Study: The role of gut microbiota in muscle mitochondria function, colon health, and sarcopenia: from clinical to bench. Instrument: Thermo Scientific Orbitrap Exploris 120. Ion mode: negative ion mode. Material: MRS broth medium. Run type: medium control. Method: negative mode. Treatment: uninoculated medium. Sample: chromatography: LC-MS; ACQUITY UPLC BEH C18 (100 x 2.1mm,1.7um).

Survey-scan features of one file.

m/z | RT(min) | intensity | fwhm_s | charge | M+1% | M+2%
504.2 | 4.30 | 1.5e5 | 4 | - | - | -
211.0 | 4.30 | 1.5e5 | 2 | - | - | -
682.8 | 4.30 | 1.5e5 | 4 | - | - | -
566.8 | 4.30 | 1.4e5 | 3 | - | - | -
648.8 | 4.30 | 1.3e5 | 4 | - | - | -
688.4 | 4.30 | 9.9e4 | 4 | 1 | 49 | -
468.2 | 4.30 | 9.8e4 | 4 | - | - | -
530.2 | 4.30 | 9.1e4 | 3 | - | - | -
508.2 | 4.30 | 8.9e4 | 3 | - | - | -
297.2 | 4.30 | 8.0e4 | 3 | - | - | -
684.3 | 4.30 | 6.3e4 | 7 | - | - | -
611.8 | 4.30 | 5.9e4 | 7 | - | - | -
284.3 | 4.30 | 5.5e4 | 7 | - | - | -
675.2 | 4.30 | 5.2e4 | 9 | - | - | -
756.3 | 4.30 | 4.7e4 | 5 | - | - | -
125.0 | 4.31 | 6.3e5 | 3 | - | - | -
233.0 | 4.31 | 6.3e5 | 3 | - | - | -
446.1 | 4.31 | 5.2e5 | 3 | - | - | -
527.1 | 4.31 | 3.0e5 | 2 | - | - | -
804.4 | 4.31 | 2.4e5 | 3 | 1 | 27 | -
512.7 | 4.31 | 2.2e5 | 3 | - | - | -
624.2 | 4.31 | 2.2e5 | 3 | - | - | -
249.0 | 4.31 | 1.5e5 | 5 | - | - | -
513.2 | 4.31 | 1.1e5 | 4 | - | - | -
843.3 | 4.31 | 1.0e5 | 2 | - | - | -
438.1 | 4.31 | 9.5e4 | 4 | - | - | -
808.3 | 4.31 | 9.3e4 | 2 | - | - | -
348.1 | 4.31 | 8.8e4 | 5 | - | - | -
539.7 | 4.31 | 7.8e4 | 3 | - | - | -
879.9 | 4.31 | 5.6e4 | 3 | - | - | -
547.2 | 4.32 | 1.7e6 | 3 | - | - | -
243.1 | 4.32 | 3.2e5 | 2 | - | - | -
346.1 | 4.32 | 3.1e5 | 3 | - | - | -
749.4 | 4.32 | 3.0e5 | 3 | - | - | -
457.5 | 4.32 | 3.0e5 | 3 | - | - | -
734.3 | 4.32 | 3.0e5 | 3 | - | - | -
127.0 | 4.32 | 1.6e5 | 4 | - | - | -
793.3 | 4.32 | 1.6e5 | 2 | - | - | -
318.1 | 4.32 | 1.6e5 | 3 | - | - | -
295.0 | 4.33 | 1.6e6 | 3 | - | - | -
430.2 | 4.33 | 1.6e6 | 3 | - | - | -
780.4 | 4.33 | 1.3e6 | 3 | - | - | -
779.9 | 4.33 | 1.1e6 | 3 | 1 | 38 | -
378.2 | 4.33 | 6.6e5 | 5 | - | - | -
261.1 | 4.33 | 6.5e5 | 3 | - | - | -
841.4 | 4.33 | 4.0e5 | 3 | - | - | -
618.3 | 4.33 | 3.9e5 | 3 | - | - | -
618.8 | 4.33 | 3.1e5 | 2 | - | - | -
270.2 | 4.33 | 2.4e5 | 5 | - | - | -
217.0 | 4.35 | 1.6e6 | 4 | - | - | -
629.1 | 4.35 | 1.2e6 | 3 | - | - | -
622.2 | 4.35 | 3.1e5 | 2 | - | - | -
201.0 | 4.36 | 9.2e5 | 6 | - | - | -
274.0 | 4.36 | 7.8e5 | 4 | - | - | -
503.0 | 4.37 | 1.6e6 | 3 | - | - | -
155.0 | 4.37 | 8.6e5 | 5 | - | - | -
495.7 | 4.37 | 5.9e5 | 3 | - | - | -
601.0 | 4.37 | 2.6e5 | 8 | - | - | -
311.0 | 4.38 | 7.7e5 | 4 | - | - | -
506.9 | 4.38 | 4.6e5 | 3 | - | - | -
318.1 | 4.39 | 6.7e5 | 3 | - | - | -
412.9 | 4.39 | 6.4e5 | 3 | - | - | -
317.1 | 4.39 | 4.5e5 | 5 | - | - | -
245.1 | 4.39 | 4.5e5 | 7 | - | - | -
475.7 | 4.40 | 1.7e6 | 3 | - | - | -
476.2 | 4.40 | 8.2e5 | 3 | - | - | -
292.9 | 4.40 | 7.5e5 | 4 | - | - | -
473.7 | 4.41 | 9.2e5 | 5 | - | - | -
158.9 | 4.41 | 4.9e5 | 5 | - | - | -
680.3 | 4.41 | 4.9e5 | 3 | - | - | -
953.5 | 4.41 | 3.0e5 | 3 | - | - | -
314.9 | 4.41 | 2.7e5 | 7 | - | - | -
174.9 | 4.42 | 6.7e5 | 11 | - | - | -
327.2 | 4.42 | 2.0e5 | 5 | - | - | -
628.1 | 4.43 | 6.9e5 | 4 | - | - | -
255.2 | 4.43 | 5.9e5 | 9 | - | - | -
433.1 | 4.43 | 4.2e5 | 5 | - | - | -
408.2 | 4.43 | 3.0e5 | 3 | - | - | -
633.8 | 4.43 | 2.9e5 | 3 | - | - | -
634.3 | 4.43 | 2.1e5 | 4 | - | - | -
335.2 | 4.44 | 1.7e6 | 7 | - | - | -
730.8 | 4.44 | 1.0e6 | 3 | 1 | 43 | -
547.2 | 4.44 | 9.9e5 | 3 | - | - | -
637.3 | 4.44 | 9.0e5 | 3 | - | - | -
731.3 | 4.44 | 7.6e5 | 3 | - | - | -
660.8 | 4.44 | 4.8e5 | 5 | - | - | -
788.9 | 4.44 | 4.2e5 | 3 | - | - | -
795.3 | 4.44 | 3.3e5 | 3 | - | - | -
331.2 | 4.44 | 3.2e5 | 3 | - | - | -
345.1 | 4.44 | 2.3e5 | 7 | - | - | -
637.8 | 4.46 | 5.4e5 | 3 | - | - | -
333.1 | 4.46 | 5.2e5 | 3 | - | - | -
341.1 | 4.46 | 2.7e5 | 3 | - | - | -
789.4 | 4.46 | 2.4e5 | 4 | - | - | -
420.2 | 4.46 | 2.2e5 | 3 | - | - | -
686.3 | 4.46 | 1.9e5 | 5 | - | - | -
375.1 | 4.47 | 7.4e5 | 3 | - | - | -
837.4 | 4.47 | 3.9e5 | 3 | - | - | -
515.7 | 4.47 | 2.8e5 | 3 | - | - | -
619.2 | 4.47 | 2.2e5 | 3 | - | - | -
521.2 | 4.48 | 1.0e6 | 3 | 1 | 28 | 17
275.1 | 4.48 | 4.2e5 | 2 | - | - | -
836.9 | 4.48 | 3.7e5 | 7 | - | - | -
681.3 | 4.48 | 2.8e5 | 6 | - | - | -
801.4 | 4.48 | 2.1e5 | 6 | - | - | -
592.3 | 4.48 | 2.0e5 | 4 | - | - | -
579.6 | 4.48 | 2.0e5 | 2 | - | - | -
717.2 | 4.48 | 1.8e5 | 5 | - | - | -
704.3 | 4.48 | 1.8e5 | 5 | - | - | -
488.2 | 4.48 | 1.7e5 | 3 | - | - | -
497.1 | 4.48 | 7.5e4 | 4 | - | - | -
668.1 | 4.49 | 6.5e5 | 3 | - | - | -
259.0 | 4.49 | 6.1e5 | 3 | - | - | -
600.3 | 4.49 | 3.7e5 | 3 | 1 | 38 | -
535.2 | 4.49 | 3.4e5 | 3 | - | - | -
584.3 | 4.49 | 3.3e5 | 3 | - | - | -
552.3 | 4.49 | 2.8e5 | 5 | - | - | -
513.2 | 4.49 | 1.4e5 | 5 | - | - | -
333.5 | 4.50 | 1.0e6 | 3 | - | - | -
364.2 | 4.50 | 7.1e5 | 3 | - | - | -
548.8 | 4.50 | 6.0e5 | 3 | 1 | 26 | -
844.9 | 4.50 | 4.7e5 | 3 | 1 | 54 | -
559.7 | 4.50 | 4.5e5 | 3 | - | - | -
336.1 | 4.50 | 3.4e5 | 6 | - | - | -
626.3 | 4.50 | 3.1e5 | 3 | - | - | -
520.2 | 4.50 | 2.8e5 | 3 | - | - | -
708.3 | 4.50 | 2.0e5 | 3 | - | - | -
178.0 | 4.50 | 1.8e5 | 4 | - | - | -
592.7 | 4.50 | 1.4e5 | 6 | - | - | -
156.1 | 4.50 | 1.2e5 | 5 | - | - | -
269.2 | 4.50 | 1.1e5 | 4 | - | - | -
780.9 | 4.50 | 8.9e4 | 4 | - | - | -
762.8 | 4.51 | 1.2e6 | 3 | - | - | -
164.1 | 4.51 | 6.6e5 | 67 | - | - | -
519.7 | 4.51 | 5.2e5 | 3 | - | - | -
796.9 | 4.51 | 4.3e5 | 3 | - | - | -
845.4 | 4.51 | 4.2e5 | 3 | - | - | -
436.2 | 4.51 | 4.1e5 | 6 | - | - | -
586.3 | 4.51 | 3.7e5 | 3 | 1 | 53 | -
754.3 | 4.51 | 3.3e5 | 4 | - | - | -
616.3 | 4.51 | 2.6e5 | 2 | - | - | -
673.3 | 4.51 | 2.6e5 | 3 | - | - | -
646.3 | 4.51 | 2.3e5 | 5 | - | - | -
797.4 | 4.51 | 2.3e5 | 4 | - | - | -
560.2 | 4.51 | 2.1e5 | 3 | - | - | -
811.3 | 4.51 | 2.0e5 | 3 | - | - | -
599.6 | 4.51 | 1.8e5 | 7 | - | - | -
435.2 | 4.51 | 1.6e5 | 6 | - | - | -
478.6 | 4.51 | 1.4e5 | 3 | - | - | -
216.0 | 4.51 | 1.2e5 | 3 | - | - | -
688.3 | 4.51 | 1.1e5 | 5 | - | - | -
547.8 | 4.52 | 7.9e5 | 3 | - | - | -
394.2 | 4.52 | 5.1e5 | 2 | - | - | -
572.3 | 4.52 | 4.7e5 | 3 | 1 | 22 | -
548.3 | 4.52 | 4.6e5 | 5 | - | - | -
627.1 | 4.52 | 2.2e5 | 7 | - | - | -
512.2 | 4.52 | 1.8e5 | 5 | - | - | -
655.3 | 4.52 | 1.6e5 | 6 | - | - | -
777.4 | 4.52 | 1.5e5 | 3 | - | - | -
726.3 | 4.52 | 1.5e5 | 4 | - | - | -
424.2 | 4.52 | 1.2e5 | 4 | - | - | -
624.8 | 4.53 | 4.3e5 | 3 | - | - | -
741.8 | 4.53 | 3.7e5 | 3 | - | - | -
557.3 | 4.53 | 3.4e5 | 5 | - | - | -
242.1 | 4.53 | 3.0e5 | 5 | - | - | -
742.3 | 4.53 | 2.9e5 | 4 | - | - | -
886.4 | 4.53 | 2.4e5 | 3 | - | - | -
557.8 | 4.53 | 2.1e5 | 3 | - | - | -
159.0 | 4.53 | 1.5e5 | 16 | - | - | -
666.8 | 4.54 | 7.7e5 | 3 | - | - | -
757.8 | 4.54 | 6.6e5 | 3 | - | - | -
625.3 | 4.54 | 3.2e5 | 3 | - | - | -
492.2 | 4.54 | 2.8e5 | 6 | - | - | -
667.1 | 4.54 | 2.7e5 | 3 | - | - | -
521.7 | 4.54 | 2.4e5 | 5 | - | - | -
426.6 | 4.54 | 1.9e5 | 3 | - | - | -
779.4 | 4.54 | 1.7e5 | 4 | - | - | -
594.3 | 4.54 | 1.6e5 | 3 | - | - | -
313.0 | 4.56 | 1.7e6 | 4 | - | - | -
295.0 | 4.56 | 9.2e5 | 5 | - | - | -
214.5 | 4.56 | 7.9e5 | 3 | - | - | -
410.9 | 4.56 | 4.4e5 | 5 | - | - | -
758.3 | 4.56 | 4.0e5 | 3 | - | - | -
1019.4 | 4.56 | 3.5e5 | 4 | - | - | -
422.1 | 4.56 | 2.6e5 | 10 | - | - | -
263.0 | 4.56 | 2.0e5 | 3 | - | - | -
973.4 | 4.56 | 1.9e5 | 3 | - | - | -
807.3 | 4.56 | 1.5e5 | 6 | - | - | -
460.1 | 4.56 | 1.3e5 | 6 | - | - | -
479.2 | 4.56 | 1.1e5 | 5 | - | - | -
217.0 | 4.57 | 1.5e6 | 6 | - | - | -
158.0 | 4.57 | 8.7e5 | 4 | - | - | -
215.0 | 4.57 | 8.4e5 | 3 | - | - | -
229.5 | 4.57 | 7.0e5 | 4 | - | - | -
172.0 | 4.57 | 6.8e5 | 3 | - | - | -
474.2 | 4.57 | 6.6e5 | 3 | - | - | -
505.0 | 4.57 | 6.3e5 | 6 | - | - | -
230.0 | 4.57 | 5.9e5 | 3 | - | - | -
429.0 | 4.57 | 5.8e5 | 4 | 1 | 33 | -
194.0 | 4.57 | 5.1e5 | 5 | - | - | -
445.0 | 4.57 | 4.2e5 | 5 | - | - | -
222.5 | 4.57 | 4.0e5 | 4 | - | - | -
426.0 | 4.57 | 3.9e5 | 3 | - | - | -
300.0 | 4.57 | 3.4e5 | 3 | - | - | -
528.9 | 4.57 | 3.0e5 | 3 | - | - | -
171.0 | 4.57 | 2.4e5 | 3 | - | - | -
1019.9 | 4.57 | 2.1e5 | 3 | - | - | -
431.0 | 4.57 | 1.9e5 | 3 | - | - | -
589.7 | 4.57 | 1.6e5 | 4 | - | - | -
337.0 | 4.57 | 1.5e5 | 7 | - | - | -
589.3 | 4.57 | 1.4e5 | 6 | - | - | -
320.1 | 4.57 | 1.4e5 | 5 | - | - | -
185.0 | 4.57 | 1.3e5 | 4 | - | - | -
623.1 | 4.57 | 1.1e5 | 5 | - | - | -
843.9 | 4.58 | 5.8e5 | 3 | - | - | -
843.4 | 4.58 | 5.6e5 | 3 | - | - | -
255.2 | 4.58 | 5.5e5 | 7 | - | - | -
628.8 | 4.58 | 4.9e5 | 3 | - | - | -
979.1 | 4.58 | 4.7e5 | 3 | - | - | -
978.8 | 4.58 | 4.4e5 | 3 | - | - | -
629.8 | 4.58 | 4.0e5 | 3 | - | - | -
600.8 | 4.58 | 3.2e5 | 4 | - | - | -
487.2 | 4.58 | 2.5e5 | 3 | - | - | -
550.2 | 4.58 | 2.3e5 | 3 | - | - | -
550.7 | 4.58 | 2.1e5 | 4 | - | - | -
829.4 | 4.58 | 2.0e5 | 5 | - | - | -
689.3 | 4.58 | 1.8e5 | 3 | - | - | -
317.1 | 4.58 | 1.5e5 | 5 | - | - | -
815.4 | 4.58 | 1.3e5 | 5 | - | - | -
706.3 | 4.58 | 1.1e5 | 4 | - | - | -
478.1 | 4.58 | 1.0e5 | 4 | - | - | -
667.3 | 4.59 | 1.1e6 | 3 | 1 | 22 | -
667.8 | 4.59 | 7.2e5 | 3 | - | - | -
467.0 | 4.59 | 5.1e5 | 2 | - | - | -
629.3 | 4.59 | 4.4e5 | 3 | 1 | 38 | -
446.2 | 4.59 | 4.0e5 | 3 | - | - | -
626.3 | 4.59 | 3.4e5 | 3 | - | - | -
283.3 | 4.59 | 3.2e5 | 25 | - | - | -
632.3 | 4.59 | 3.0e5 | 3 | - | - | -
781.4 | 4.59 | 2.9e5 | 3 | - | - | -
556.7 | 4.59 | 2.0e5 | 3 | - | - | -
950.3 | 4.59 | 1.5e5 | 7 | - | - | -
653.3 | 4.59 | 1.4e5 | 3 | - | - | -
605.8 | 4.59 | 1.1e5 | 6 | - | - | -
542.9 | 4.59 | 8.2e4 | 7 | - | - | -
901.9 | 4.60 | 5.7e5 | 3 | - | - | -
901.4 | 4.60 | 5.6e5 | 3 | 1 | 79 | -
747.8 | 4.60 | 2.6e5 | 3 | - | - | -
221.0 | 4.60 | 2.3e5 | 5 | - | - | -
703.3 | 4.60 | 1.3e5 | 5 | - | - | -
598.6 | 4.60 | 1.1e5 | 5 | - | - | -
421.1 | 4.61 | 5.2e5 | 5 | - | - | -
466.5 | 4.61 | 3.3e5 | 3 | - | - | -
128.0 | 4.61 | 2.9e5 | 17 | - | - | -
551.7 | 4.61 | 2.8e5 | 3 | - | - | -
835.4 | 4.61 | 2.5e5 | 3 | - | - | -
598.3 | 4.61 | 2.2e5 | 3 | - | - | -
552.2 | 4.61 | 1.8e5 | 3 | - | - | -
834.4 | 4.61 | 1.7e5 | 4 | - | - | -
802.8 | 4.61 | 1.4e5 | 5 | - | - | -
488.8 | 4.61 | 1.4e5 | 5 | - | - | -
868.4 | 4.61 | 1.3e5 | 5 | - | - | -
670.3 | 4.61 | 1.3e5 | 4 | - | - | -
774.9 | 4.61 | 1.2e5 | 8 | - | - | -
783.8 | 4.61 | 9.9e4 | 3 | - | - | -
373.7 | 4.61 | 9.5e4 | 4 | - | - | -
297.2 | 4.61 | 7.7e4 | 9 | - | - | -
149.0 | 4.61 | 6.9e4 | 7 | - | - | -
457.7 | 4.62 | 2.6e5 | 3 | - | - | -
611.1 | 4.62 | 2.0e5 | 2 | - | - | -
264.1 | 4.62 | 1.8e5 | 3 | - | - | -
598.9 | 4.62 | 1.6e5 | 6 | - | - | -
488.2 | 4.62 | 1.2e5 | 3 | - | - | -
743.3 | 4.62 | 8.9e4 | 4 | - | - | -
144.1 | 4.62 | 8.8e4 | 14 | - | - | -
838.9 | 4.63 | 1.1e6 | 3 | 1 | 32 | -
839.4 | 4.63 | 7.8e5 | 3 | 1 | 22 | -
909.9 | 4.63 | 6.5e5 | 3 | - | - | -
909.4 | 4.63 | 6.5e5 | 5 | 1 | 58 | -
748.3 | 4.63 | 3.3e5 | 6 | 1 | 37 | -
716.8 | 4.63 | 3.2e5 | 4 | - | - | -
748.8 | 4.63 | 2.7e5 | 6 | - | - | -
717.3 | 4.63 | 2.6e5 | 2 | - | - | -
682.3 | 4.63 | 1.3e5 | 4 | - | - | -
238.1 | 4.63 | 1.2e5 | 20 | - | - | -
890.4 | 4.63 | 8.0e4 | 8 | - | - | -
534.7 | 4.64 | 4.6e5 | 3 | - | - | -
655.3 | 4.64 | 3.6e5 | 3 | - | - | -
681.8 | 4.64 | 2.8e5 | 5 | - | - | -
632.7 | 4.64 | 2.6e5 | 4 | - | - | -
117.0 | 4.64 | 2.1e5 | 27 | - | - | -
577.8 | 4.64 | 1.5e5 | 5 | - | - | -
1008.4 | 4.64 | 1.3e5 | 3 | - | - | -
1025.5 | 4.64 | 1.3e5 | 4 | - | - | -
466.1 | 4.64 | 1.1e5 | 4 | - | - | -
626.9 | 4.64 | 8.7e4 | 7 | - | - | -
829.0 | 4.64 | 8.1e4 | 6 | - | - | -
401.1 | 4.64 | 5.5e4 | 15 | - | - | -
255.2 | 4.66 | 4.6e5 | 10 | - | - | -
1016.9 | 4.66 | 2.8e5 | 3 | - | - | -
486.1 | 4.66 | 2.6e5 | 3 | - | - | -
506.2 | 4.66 | 2.4e5 | 4 | - | - | -
877.4 | 4.66 | 1.9e5 | 5 | - | - | -
677.9 | 4.66 | 1.8e5 | 3 | - | - | -
374.1 | 4.66 | 1.7e5 | 4 | - | - | -
797.8 | 4.66 | 1.5e5 | 3 | - | - | -
678.3 | 4.66 | 1.2e5 | 7 | - | - | -
943.4 | 4.66 | 1.1e5 | 5 | 1 | 87 | -
736.9 | 4.66 | 1.0e5 | 5 | - | - | -
543.7 | 4.66 | 9.7e4 | 3 | - | - | -
104.0 | 4.66 | 9.1e4 | 13 | - | - | -
351.6 | 4.67 | 3.1e5 | 2 | - | - | -
963.5 | 4.67 | 1.9e5 | 5 | 1 | 43 | -
814.8 | 4.67 | 1.8e5 | 5 | - | - | -
948.9 | 4.67 | 1.6e5 | 4 | - | - | -
798.3 | 4.67 | 1.4e5 | 3 | - | - | -
698.7 | 4.67 | 1.2e5 | 5 | - | - | -
869.3 | 4.67 | 9.2e4 | 5 | - | - | -
762.9 | 4.67 | 9.1e4 | 5 | - | - | -
970.4 | 4.67 | 8.8e4 | 3 | - | - | -
689.8 | 4.67 | 8.8e4 | 5 | - | - | -
690.3 | 4.67 | 7.8e4 | 4 | - | - | -
587.3 | 4.67 | 6.8e4 | 5 | - | - | -
233.1 | 4.67 | 5.9e4 | 16 | - | - | -
1052.0 | 4.68 | 4.4e5 | 3 | - | - | -
919.9 | 4.68 | 4.2e5 | 3 | - | - | -
1051.5 | 4.68 | 3.4e5 | 3 | 1 | 70 | -
920.4 | 4.68 | 2.9e5 | 3 | - | - | -
704.3 | 4.68 | 2.0e5 | 3 | - | - | -
1097.5 | 4.68 | 1.8e5 | 2 | - | - | -
855.7 | 4.68 | 1.5e5 | 3 | 1 | 78 | -
789.4 | 4.68 | 1.5e5 | 3 | 1 | 52 | -
1097.0 | 4.68 | 1.4e5 | 2 | - | - | -
789.8 | 4.68 | 1.4e5 | 3 | - | - | -
732.3 | 4.68 | 1.3e5 | 7 | - | - | -
791.3 | 4.68 | 1.0e5 | 3 | - | - | -
699.3 | 4.68 | 9.4e4 | 3 | - | - | -
725.3 | 4.68 | 9.2e4 | 3 | - | - | -
860.4 | 4.68 | 7.3e4 | 5 | - | - | -
870.9 | 4.68 | 7.1e4 | 5 | - | - | -
569.7 | 4.68 | 6.9e4 | 3 | - | - | -
767.3 | 4.68 | 6.9e4 | 3 | - | - | -
727.3 | 4.68 | 6.7e4 | 3 | - | - | -
916.8 | 4.68 | 6.7e4 | 5 | - | - | -
878.3 | 4.69 | 6.9e5 | 3 | - | - | -
878.8 | 4.69 | 4.7e5 | 4 | - | - | -
704.6 | 4.69 | 3.3e5 | 3 | - | - | -
1056.9 | 4.69 | 1.4e5 | 3 | - | - | -
562.2 | 4.69 | 1.0e5 | 5 | - | - | -
619.6 | 4.69 | 9.8e4 | 7 | - | - | -
776.3 | 4.69 | 9.8e4 | 3 | - | - | -
758.6 | 4.70 | 3.1e5 | 3 | 1 | 17 | -
746.4 | 4.70 | 2.0e5 | 3 | 1 | 49 | -
959.9 | 4.70 | 1.8e5 | 5 | - | - | -
855.3 | 4.70 | 1.3e5 | 4 | - | - | -
352.1 | 4.70 | 1.2e5 | 4 | - | - | -
704.9 | 4.70 | 1.1e5 | 4 | - | - | -
730.9 | 4.70 | 9.5e4 | 4 | - | - | -
930.4 | 4.70 | 6.7e4 | 6 | - | - | -
691.3 | 4.70 | 6.3e4 | 3 | - | - | -
707.3 | 4.70 | 5.9e4 | 4 | - | - | -
821.9 | 4.71 | 4.1e5 | 3 | - | - | -
821.4 | 4.71 | 3.9e5 | 3 | 1 | 47 | -
322.0 | 4.71 | 2.4e5 | 4 | - | - | -
959.4 | 4.71 | 2.2e5 | 3 | 1 | 51 | -
515.3 | 4.71 | 2.0e5 | 3 | 1 | 40 | -
758.3 | 4.71 | 1.8e5 | 5 | 1 | 46 | -
746.9 | 4.71 | 1.6e5 | 4 | - | - | -
1093.0 | 4.71 | 1.6e5 | 2 | - | - | -
758.9 | 4.71 | 1.3e5 | 3 | 1 | 40 | -
731.3 | 4.71 | 1.3e5 | 5 | - | - | -
854.8 | 4.71 | 1.2e5 | 6 | - | - | -
559.7 | 4.71 | 1.1e5 | 3 | - | - | -
875.4 | 4.71 | 5.2e4 | 9 | - | - | -
209.0 | 4.71 | 4.8e4 | 3 | - | - | -
1092.5 | 4.72 | 1.5e5 | 5 | 1 | 95 | -
471.7 | 4.72 | 1.4e5 | 4 | - | - | -
827.9 | 4.72 | 8.3e4 | 5 | - | - | -
745.3 | 4.72 | 7.7e4 | 3 | - | - | -
618.7 | 4.73 | 2.0e5 | 3 | - | - | -
594.3 | 4.73 | 1.3e5 | 5 | - | - | -
717.9 | 4.73 | 1.0e5 | 3 | - | - | -
734.8 | 4.73 | 1.0e5 | 3 | - | - | -
894.8 | 4.73 | 7.9e4 | 4 | - | - | -
284.3 | 4.73 | 5.9e4 | 5 | - | - | -
186.1 | 4.73 | 5.5e4 | 6 | - | - | -
137.0 | 4.73 | 4.7e4 | 13 | - | - | -
677.4 | 4.74 | 2.0e5 | 3 | - | - | -
793.8 | 4.74 | 1.4e5 | 3 | - | - | -
668.8 | 4.74 | 6.6e4 | 5 | - | - | -
866.9 | 4.74 | 6.3e4 | 3 | - | - | -
433.1 | 4.74 | 6.1e4 | 4 | - | - | -
613.3 | 4.74 | 5.2e4 | 6 | - | - | -
405.1 | 4.76 | 8.1e5 | 5 | 1 | 15 | -
335.2 | 4.76 | 2.1e5 | 13 | - | - | -
102.0 | 4.76 | 1.2e5 | 43 | - | - | -
314.9 | 4.76 | 9.0e4 | 5 | - | - | -
794.3 | 4.76 | 8.3e4 | 8 | - | - | -
745.8 | 4.76 | 7.4e4 | 5 | - | - | -
427.1 | 4.77 | 6.4e4 | 4 | - | - | -
